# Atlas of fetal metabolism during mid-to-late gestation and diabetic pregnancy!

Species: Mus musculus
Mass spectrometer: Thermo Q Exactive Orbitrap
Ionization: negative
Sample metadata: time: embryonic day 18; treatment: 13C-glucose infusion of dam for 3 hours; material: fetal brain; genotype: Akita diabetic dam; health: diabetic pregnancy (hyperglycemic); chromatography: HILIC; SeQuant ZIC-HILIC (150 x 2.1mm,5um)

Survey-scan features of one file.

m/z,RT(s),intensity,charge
411.186,147,4.4e4,-
123.032,147,4.3e4,-
277.058,147,3.7e4,-
132.866,147,2.8e4,-
127.049,147,2.6e4,-
166.076,147,2.3e4,-
279.055,147,1.5e4,-
174.021,147,1.3e4,-
193.049,147,1.2e4,-
74.992,147,1.1e4,-
241.081,151,1.9e5,1
121.038,151,1.7e5,-
304.077,151,6.9e4,-
105.934,151,3.5e4,-
125.898,151,1.8e4,-
121.012,154,5.9e4,-
123.900,154,5.4e4,-
130.929,154,5.2e4,-
114.934,154,3.7e4,-
177.040,154,3.0e4,-
132.927,154,2.3e4,-
242.981,154,2.1e4,-
116.932,154,1.8e4,-
276.053,154,1.5e4,-
144.043,154,1.5e4,-
183.064,154,1.5e4,-
107.932,154,1.5e4,-
212.021,154,1.3e4,-
223.107,154,1.1e4,-
436.100,157,1.6e4,-
134.863,157,1.4e4,-
193.106,157,1.2e4,-
103.013,157,1.1e4,-
197.080,157,1.1e4,-
273.074,157,1.0e4,-
250.035,160,1.3e5,-
197.021,160,1.0e5,-
377.140,160,5.7e4,-
210.006,160,3.6e4,-
182.978,160,2.9e4,-
209.089,160,1.9e4,-
100.021,160,1.6e4,-
114.018,160,1.5e4,-
125.023,160,1.4e4,-
160.947,160,1.4e4,-
263.063,160,1.2e4,-
151.049,164,1.4e5,-
122.966,164,7.8e4,-
215.045,164,3.3e4,-
140.976,164,3.3e4,-
187.107,164,3.1e4,-
182.945,164,2.6e4,-
204.911,164,2.5e4,-
228.930,164,2.4e4,-
138.054,164,2.4e4,-
140.964,164,1.3e4,-
207.048,164,1.1e4,-
254.068,164,1.0e4,-
116.927,167,1.8e5,-
177.021,167,1.2e5,1
182.935,167,6.4e4,-
121.014,167,6.2e4,-
188.937,167,5.0e4,-
290.027,167,4.2e4,-
121.044,167,3.7e4,-
199.016,167,3.6e4,-
312.009,167,3.6e4,-
206.948,167,1.7e4,-
316.043,167,1.6e4,-
125.898,167,1.5e4,-
154.945,167,1.5e4,-
188.001,167,1.5e4,-
122.070,167,9.3e3,-
113.034,170,1.1e5,-
355.095,170,3.6e4,-
272.017,170,3.3e4,-
172.060,170,2.5e4,-
266.009,170,2.1e4,-
151.005,170,2.1e4,-
343.061,170,2.1e4,-
228.049,170,2.0e4,-
231.076,170,1.7e4,-
138.986,170,1.4e4,-
158.117,170,1.3e4,-
255.046,170,1.3e4,-
258.144,170,1.2e4,-
88.047,170,1.2e4,-
191.065,170,1.1e4,-
288.056,170,1.1e4,-
222.019,170,1.0e4,-
278.113,170,9.7e3,-
206.045,174,1.6e5,-
421.166,174,2.1e4,-
210.042,174,1.5e4,-
277.118,174,1.4e4,-
175.059,174,1.2e4,-
184.966,177,5.9e4,-
217.117,177,5.5e4,-
162.021,177,5.0e4,-
197.961,177,4.3e4,-
